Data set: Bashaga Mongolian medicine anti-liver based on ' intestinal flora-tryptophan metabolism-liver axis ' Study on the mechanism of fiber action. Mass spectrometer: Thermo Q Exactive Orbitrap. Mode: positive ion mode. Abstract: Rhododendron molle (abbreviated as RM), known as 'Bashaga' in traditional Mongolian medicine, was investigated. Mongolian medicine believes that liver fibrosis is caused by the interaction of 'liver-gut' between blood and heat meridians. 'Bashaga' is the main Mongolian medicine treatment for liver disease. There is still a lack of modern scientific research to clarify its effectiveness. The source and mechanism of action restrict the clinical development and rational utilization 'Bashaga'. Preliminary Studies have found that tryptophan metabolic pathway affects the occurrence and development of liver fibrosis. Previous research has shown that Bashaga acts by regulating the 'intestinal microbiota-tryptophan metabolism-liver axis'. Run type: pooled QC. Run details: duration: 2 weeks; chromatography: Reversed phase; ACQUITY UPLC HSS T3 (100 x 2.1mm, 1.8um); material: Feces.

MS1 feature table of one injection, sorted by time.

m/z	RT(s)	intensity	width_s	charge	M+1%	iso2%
502.2937	407	4.3e5	11	-	-	-
121.1016	407	4.0e5	11	-	-	-
163.1483	407	3.9e5	11	-	-	-
119.0860	407	3.8e5	11	-	-	-
107.0861	407	3.7e5	11	-	-	-
193.1225	407	3.4e5	11	-	-	-
187.1484	407	3.2e5	13	-	-	-
273.1850	407	3.2e5	9	-	-	-
289.2164	407	2.7e5	15	-	-	-
243.1746	407	2.5e5	13	-	-	-
223.1695	407	2.4e5	20	-	-	-
257.2265	407	2.4e5	13	-	-	-
105.0704	407	2.3e5	11	-	-	-
167.1069	407	2.2e5	13	-	-	-
229.1588	407	2.1e5	9	-	-	-
191.1796	407	2.1e5	22	-	-	-
287.2007	407	1.9e5	13	-	-	-
257.1901	407	1.7e5	11	-	-	-
163.1119	407	1.6e5	22	-	-	-
604.3245	409	2.1e6	11	1	34	-
146.0602	409	2.0e6	11	1	13	-
192.0657	409	1.6e6	11	1	9	-
309.2060	409	8.7e5	11	-	-	-
564.3328	409	8.1e5	9	-	-	-
248.1485	409	4.8e5	11	-	-	-
568.3404	409	4.7e5	11	1	44	-
174.0552	409	4.4e5	9	-	-	-
145.1014	409	3.9e5	13	-	-	-
159.1170	409	3.5e5	13	-	-	-
546.3219	409	3.1e5	7	-	-	-
665.4597	409	2.8e5	33	-	-	-
177.1276	409	2.2e5	22	-	-	-
405.3153	409	1.9e5	15	-	-	-
131.0858	409	1.9e5	15	-	-	-
241.1952	409	1.7e5	15	-	-	-
837.4083	409	1.5e5	20	-	-	-
408.3109	412	2.2e6	7	1	28	-
337.2527	412	1.7e6	7	-	-	-
542.3216	412	1.6e6	13	1	29	-
600.3585	412	1.5e6	13	1	30	-
331.2479	412	5.7e5	9	-	-	-
371.2407	412	4.8e5	13	-	-	-
358.3315	412	4.2e5	11	-	-	-
259.2058	412	1.4e5	20	-	-	-
277.2164	414	1.7e6	17	1	20	-
409.3466	414	1.5e6	11	1	36	-
295.2269	414	1.4e6	13	1	17	-
426.3581	414	8.9e5	9	-	-	-
299.2583	414	6.7e5	11	1	24	-
281.2477	414	5.7e5	17	-	-	-
335.2196	414	5.1e5	11	-	-	-
670.3644	414	4.5e5	24	-	-	-
287.6332	414	4.1e5	6	-	-	-
399.3585	414	1.9e5	6	-	-	-
123.0492	414	1.6e5	126	-	-	-
263.1644	416	1.4e6	9	-	-	-
427.3211	416	4.7e5	11	-	-	-
284.3313	416	4.7e5	17	-	-	-
233.1901	416	2.7e5	13	-	-	-
445.3684	416	1.9e5	13	-	-	-
293.2113	418	1.8e6	13	1	19	-
391.2457	418	1.0e6	26	1	25	-
441.3731	418	9.8e5	9	-	-	-
424.2823	418	8.8e5	9	1	17	-
419.3309	418	8.1e5	9	-	-	-
498.3276	418	6.3e5	13	-	-	-
342.3369	418	4.2e5	13	-	-	-
452.2772	418	3.6e5	13	-	-	-
397.3105	418	3.0e5	41	-	-	-
111.9688	418	2.6e5	13	-	-	-
231.1747	418	2.2e5	9	-	-	-
203.1432	418	2.2e5	9	-	-	-
167.9821	418	2.2e5	37	-	-	-
199.9756	418	1.8e5	15	-	-	-
379.2996	418	1.6e5	9	-	-	-
213.9830	418	1.6e5	24	-	-	-
137.9876	418	1.5e5	20	-	-	-
313.2738	420	1.2e6	11	-	-	-
328.3211	420	3.0e5	11	-	-	-
112.9672	420	2.8e5	120	-	-	-
369.2633	420	1.9e5	20	-	-	-
142.9837	420	1.5e5	33	-	-	-
439.3211	422	1.6e6	11	1	34	-
411.3262	422	6.8e5	11	-	-	-
417.2964	422	5.9e5	9	-	-	-
421.3095	422	4.2e5	9	-	-	-
393.3149	422	4.0e5	11	-	-	-
455.3159	422	3.9e5	15	1	34	-
209.0963	422	2.8e5	9	-	-	-
197.0964	422	2.5e5	9	-	-	-
195.0808	422	2.2e5	17	-	-	-
355.2846	422	2.2e5	13	-	-	-
526.3022	422	1.7e5	13	-	-	-
122.0716	422	1.6e5	11	-	-	-
493.2930	425	1.9e6	17	1	28	-
473.3630	425	1.8e6	9	1	31	-
279.2321	425	1.5e6	11	-	-	-
511.3036	425	1.4e6	15	1	26	-
339.2896	425	1.2e6	17	1	19	-
475.2824	425	1.0e6	15	1	15	-
533.2853	425	5.0e5	11	-	-	-
239.1644	425	4.0e5	11	-	-	-
443.3162	425	3.1e5	24	-	-	-
401.3419	425	2.8e5	11	-	-	-
470.3642	425	2.6e5	9	-	-	-
339.2529	425	2.3e5	17	-	-	-
690.4040	425	2.1e5	13	-	-	-
397.3467	425	2.0e5	11	-	-	-
154.0052	425	2.0e5	24	-	-	-
130.1541	425	1.7e5	28	-	-	-
317.0635	425	1.6e5	15	-	-	-
508.3415	425	1.6e5	11	-	-	-
359.1855	425	1.5e5	9	-	-	-
437.3053	425	1.5e5	39	-	-	-
457.2964	425	1.4e5	17	-	-	-
496.3401	427	2.2e6	9	1	28	-
200.2014	427	1.6e6	9	-	-	-
358.3681	427	1.5e6	7	-	-	-
484.2664	427	1.0e6	13	-	-	-
417.3367	427	8.5e5	9	1	29	-
401.2876	427	4.2e5	15	-	-	-
360.2278	427	3.8e5	26	-	-	-
441.3009	427	2.0e5	15	-	-	-
459.3476	429	1.6e6	13	1	28	-
466.3357	429	1.1e6	7	-	-	-
197.1538	429	3.0e5	17	-	-	-
184.0032	429	2.4e5	31	-	-	-
282.9107	429	1.8e5	48	-	-	-
714.3906	429	1.8e5	15	-	-	-
480.3682	429	1.7e5	9	-	-	-
428.3246	429	1.5e5	17	-	-	-
225.0297	429	1.4e5	17	-	-	-
488.3167	431	4.7e5	9	1	40	-
112.5200	431	4.7e5	37	-	-	-
326.3782	431	4.3e5	11	-	-	-
485.2491	431	3.4e5	11	-	-	-
255.2107	431	1.4e5	9	-	-	-
381.3151	433	2.1e6	9	1	36	-
399.3258	433	1.9e6	11	1	26	-
255.2320	433	1.6e6	17	-	-	-
237.2214	433	1.5e6	7	1	18	-
219.1744	433	1.3e6	11	-	-	-
409.3469	433	9.6e5	11	1	40	-
207.1746	433	9.1e5	13	-	-	-
318.7062	433	7.6e5	7	-	-	-
149.1327	433	7.5e5	9	-	-	-
219.2109	433	7.3e5	9	-	-	-
263.2006	433	6.9e5	7	-	-	-
201.1639	433	6.9e5	11	-	-	-
331.2630	433	6.7e5	7	-	-	-
189.1640	433	6.3e5	9	-	-	-
403.3360	433	5.8e5	9	-	-	-
203.1796	433	5.5e5	11	-	-	-
135.1170	433	5.0e5	11	-	-	-
195.1746	433	4.5e5	9	-	-	-
215.1796	433	4.4e5	11	-	-	-
233.1901	433	3.6e5	13	-	-	-
147.1169	433	3.4e5	9	-	-	-
205.1589	433	3.3e5	11	-	-	-
193.1590	433	3.2e5	11	-	-	-
291.2320	433	2.8e5	13	-	-	-
485.3253	433	1.9e5	17	-	-	-
517.3507	433	1.9e5	28	-	-	-
139.1119	433	1.5e5	48	-	-	-
275.1229	436	1.8e6	11	-	-	-
296.6366	436	1.2e6	13	-	-	-
276.1233	436	9.9e5	7	-	-	-
348.2298	436	7.9e5	9	-	-	-
165.0912	436	6.9e5	9	-	-	-
113.5718	436	6.7e5	7	-	-	-
282.2790	436	6.1e5	9	-	-	-
273.2214	436	2.1e5	20	-	-	-
287.2008	436	2.1e5	11	-	-	-
293.2112	438	1.6e6	13	1	17	-
333.2040	438	1.2e6	9	-	-	-
267.1370	438	1.2e6	11	-	-	-
683.5066	438	1.1e6	9	-	-	-
347.2217	438	1.0e6	11	-	-	-
890.4944	438	6.1e5	9	1	33	-
311.2218	438	5.0e5	11	-	-	-
665.4589	438	4.7e5	15	-	-	-
631.3593	438	4.2e5	24	1	56	-
331.2066	438	4.1e5	46	2	52	-
551.2402	438	3.9e5	9	-	-	-
504.3085	438	3.4e5	13	-	-	-
895.4505	438	3.1e5	9	-	-	-
661.5250	438	3.0e5	22	-	-	-
677.3726	438	2.9e5	13	-	-	-
922.5778	438	2.9e5	9	-	-	-
445.3326	438	2.8e5	15	-	-	-
663.4440	438	2.4e5	22	-	-	-
552.4021	438	2.3e5	11	-	-	-
733.3616	438	2.2e5	26	-	-	-
649.3762	438	2.2e5	9	-	-	-
497.3235	438	1.9e5	13	-	-	-
412.3658	438	1.6e5	17	-	-	-
125.0964	438	1.5e5	22	-	-	-
309.3265	438	1.5e5	9	-	-	-
124.0872	440	2.4e6	9	-	-	-
277.2163	440	1.3e6	17	-	-	-
728.4057	440	8.1e5	17	1	45	-
275.2006	440	6.7e5	15	1	15	-
371.2586	440	5.5e5	9	-	-	-
200.2277	440	4.5e5	35	-	-	-
663.3563	440	4.4e5	13	-	-	-
407.2947	440	3.3e5	11	-	-	-
425.3053	440	3.2e5	24	-	-	-
601.3121	440	3.0e5	9	-	-	-
661.4049	440	2.8e5	20	-	-	-
515.3343	440	2.4e5	15	-	-	-
469.3290	440	2.0e5	20	-	-	-
953.0657	440	2.0e5	9	2	98	-
155.0104	440	2.0e5	24	-	-	-
313.2376	440	1.9e5	13	-	-	-
265.2528	440	1.9e5	13	-	-	-
130.1642	440	1.9e5	37	-	-	-
368.3525	440	1.7e5	11	-	-	-
475.3419	440	1.6e5	15	-	-	-
491.2748	442	7.2e5	24	1	21	-
325.2375	442	6.6e5	9	-	-	-
291.1954	442	4.3e5	11	-	-	-
309.2061	442	3.6e5	15	-	-	-
189.1275	442	2.7e5	26	-	-	-
307.2266	442	2.6e5	17	-	-	-
545.3238	442	1.5e5	37	-	-	-
480.3087	444	1.8e6	9	-	-	-
296.1461	444	5.3e5	11	-	-	-
417.3364	444	4.7e5	11	-	-	-
385.3467	444	4.4e5	11	-	-	-
367.3362	444	2.9e5	91	-	-	-
184.0735	444	2.8e5	11	-	-	-
641.4022	444	2.7e5	9	-	-	-
310.2378	444	2.4e5	20	-	-	-
360.7293	444	1.6e5	39	-	-	-
306.1521	447	3.5e5	9	-	-	-
317.6604	447	2.0e5	9	-	-	-
443.3524	449	1.4e6	9	1	29	-
349.2351	449	7.3e5	11	-	-	-
309.2426	449	4.5e5	9	-	-	-
473.3261	449	3.5e5	11	-	-	-
132.0352	449	3.2e5	13	-	-	-
344.2798	449	2.6e5	7	-	-	-
162.0552	449	1.8e5	26	-	-	-
208.0606	449	1.5e5	13	-	-	-
461.3627	449	1.5e5	11	-	-	-
461.3262	449	1.5e5	28	-	-	-
329.2688	451	1.7e6	11	1	19	-
351.2509	451	1.4e6	11	-	-	-
465.1651	451	1.3e6	9	-	-	-
297.2426	451	8.7e5	13	1	13	-
293.2475	451	7.8e5	20	1	21	-
460.2096	451	7.4e5	7	-	-	-
488.2412	451	4.6e5	7	-	-	-
126.0553	451	1.9e5	20	-	-	-
300.2720	451	1.9e5	11	-	-	-
397.2958	451	1.7e5	11	-	-	-
483.3083	451	1.5e5	11	-	-	-
459.3473	453	1.1e6	9	1	29	-
311.2581	453	1.1e6	9	-	-	-
415.3207	453	9.5e5	11	1	31	-
295.2634	453	6.5e5	18	1	24	-
383.3311	453	3.9e5	15	-	-	-
303.2319	453	1.8e5	28	-	-	-
428.3738	455	1.0e6	11	1	30	-
371.2795	455	8.9e5	17	-	-	-
431.3124	455	7.4e5	11	1	20	-
401.3417	455	7.3e5	11	1	33	-
261.2215	455	6.1e5	11	-	-	-
229.1437	455	3.6e5	9	-	-	-
556.3694	455	3.5e5	13	-	-	-
253.1799	455	3.0e5	9	-	-	-
413.3418	455	2.7e5	35	-	-	-
243.2110	455	2.0e5	11	-	-	-
409.2353	455	1.9e5	9	-	-	-
454.3896	455	1.7e5	13	-	-	-
167.9988	455	1.6e5	68	-	-	-
545.4052	457	8.5e5	7	-	-	-
539.3195	457	6.7e5	7	-	-	-
389.2485	457	3.4e5	54	2	49	-
233.1539	457	3.3e5	7	-	-	-
502.2905	457	3.2e5	11	-	-	-
483.3450	457	3.1e5	17	-	-	-
387.2894	457	3.1e5	7	-	-	-
626.3666	457	2.9e5	9	-	-	-
471.3099	457	2.8e5	22	1	43	-
397.3102	457	2.7e5	28	-	-	-
369.2793	457	2.7e5	7	-	-	-
278.1878	457	2.4e5	9	-	-	-
919.5674	457	2.2e5	15	3	110	-
427.2844	457	1.9e5	11	-	-	-
948.5372	457	1.8e5	15	-	-	-
509.3244	457	1.7e5	37	-	-	-
130.1545	457	1.6e5	46	-	-	-
439.3209	460	1.4e6	11	1	29	-
660.3571	460	1.9e5	15	-	-	-
313.2738	462	1.7e6	18	1	19	-
554.4208	462	6.1e5	15	1	37	-
144.0658	462	5.3e5	13	-	-	-
333.2041	462	5.0e5	9	-	-	-
460.2804	462	3.2e5	7	-	-	-
331.2845	462	3.1e5	9	-	-	-
108.0234	462	2.5e5	128	-	-	-
344.3527	462	2.4e5	9	-	-	-
481.3295	462	1.4e5	22	-	-	-
321.2426	464	5.4e5	17	-	-	-
355.2634	464	4.8e5	15	-	-	-
411.3263	464	4.7e5	15	-	-	-
501.3037	464	4.5e5	11	-	-	-
543.2922	464	2.7e5	13	-	-	-
442.3766	464	1.8e5	22	-	-	-
133.0332	464	1.7e5	72	-	-	-
211.1118	464	1.5e5	13	-	-	-
271.2270	466	1.6e6	11	-	-	-
659.3540	466	4.7e5	17	-	-	-
385.3469	466	3.3e5	13	-	-	-
217.1955	466	3.2e5	11	-	-	-
225.2215	466	2.7e5	9	-	-	-
131.0858	466	2.0e5	33	-	-	-
205.1590	468	1.9e6	9	-	-	-
544.3378	468	1.5e6	9	1	37	-
193.1590	468	1.3e6	11	1	14	-
441.3371	468	1.1e6	11	1	28	-
177.1640	468	9.6e5	9	-	-	-
233.1902	468	9.6e5	9	-	-	-
702.4638	468	9.2e5	11	1	35	-
189.1641	468	8.4e5	9	-	-	-
255.2320	468	8.0e5	9	-	-	-
391.3363	468	7.6e5	9	-	-	-
175.1484	468	7.4e5	11	-	-	-
237.2215	468	7.3e5	11	-	-	-
221.1902	468	6.8e5	9	-	-	-
203.1798	468	6.6e5	11	-	-	-
337.2738	468	6.3e5	13	-	-	-
201.1640	468	6.2e5	9	-	-	-
485.3627	468	6.2e5	9	-	-	-
219.1745	468	5.9e5	13	-	-	-
215.1797	468	5.5e5	9	-	-	-
187.1485	468	5.3e5	9	-	-	-
473.3091	468	5.3e5	11	-	-	-
245.1903	468	5.1e5	9	-	-	-
229.1953	468	3.4e5	13	-	-	-
647.4498	468	3.4e5	9	-	-	-
513.3561	468	3.3e5	9	-	-	-
219.2109	468	3.1e5	6	-	-	-
159.1170	468	2.9e5	13	-	-	-
327.2684	468	2.8e5	9	-	-	-
204.1385	468	2.7e5	6	-	-	-
173.1328	468	2.6e5	13	-	-	-
145.1014	468	2.5e5	13	-	-	-
253.2165	468	2.3e5	17	-	-	-
235.2058	468	2.1e5	13	-	-	-
495.3092	468	2.1e5	6	-	-	-
326.2878	468	1.9e5	11	-	-	-
130.1642	468	1.9e5	57	-	-	-
200.2529	468	1.4e5	41	-	-	-
365.2689	471	2.4e6	9	-	-	-
716.4424	471	1.1e6	15	1	32	-
407.3311	471	9.0e5	13	1	27	-
466.3685	471	8.6e5	6	-	-	-
599.3942	471	7.3e5	9	1	48	-
437.3415	471	5.7e5	24	-	-	-
231.1746	471	5.3e5	9	-	-	-
259.2059	471	5.1e5	13	-	-	-
621.3764	471	4.5e5	6	-	-	-
221.1537	471	3.6e5	9	-	-	-
288.6410	471	3.2e5	9	-	-	-
258.2430	471	3.2e5	13	-	-	-
121.1016	471	3.1e5	24	-	-	-
191.1796	471	3.0e5	17	-	-	-
119.0860	471	2.7e5	11	-	-	-
354.9320	471	2.1e5	113	-	-	-
105.0705	471	1.8e5	9	-	-	-
205.1953	471	1.6e5	26	-	-	-
721.3976	471	1.6e5	13	-	-	-
203.1432	471	1.5e5	11	-	-	-
482.3612	473	8.8e5	11	-	-	-
480.3452	473	7.8e5	9	-	-	-
337.2376	473	6.1e5	9	-	-	-
320.1049	473	6.1e5	11	-	-	-
132.0354	473	4.4e5	33	-	-	-
429.3370	473	2.8e5	54	-	-	-
191.1068	473	2.0e5	13	-	-	-
465.3576	473	1.7e5	24	-	-	-
487.3409	473	1.6e5	26	-	-	-
249.1850	475	1.7e6	11	-	-	-
265.1800	475	3.2e5	17	-	-	-
319.0966	475	2.7e5	11	-	-	-
407.3159	475	2.1e5	22	-	-	-
243.0026	475	1.6e5	80	-	-	-
608.4311	477	8.7e5	9	-	-	-
312.3626	477	5.5e5	17	-	-	-
674.4693	477	3.5e5	9	-	-	-
440.3592	477	3.5e5	11	-	-	-
193.0068	477	1.6e5	113	-	-	-
455.3157	479	7.1e5	11	-	-	-
267.2320	479	5.2e5	19	-	-	-
786.4480	479	4.1e5	26	1	41	-
327.2898	479	3.0e5	11	-	-	-
221.1174	479	2.9e5	9	-	-	-
431.3525	479	1.8e5	57	-	-	-
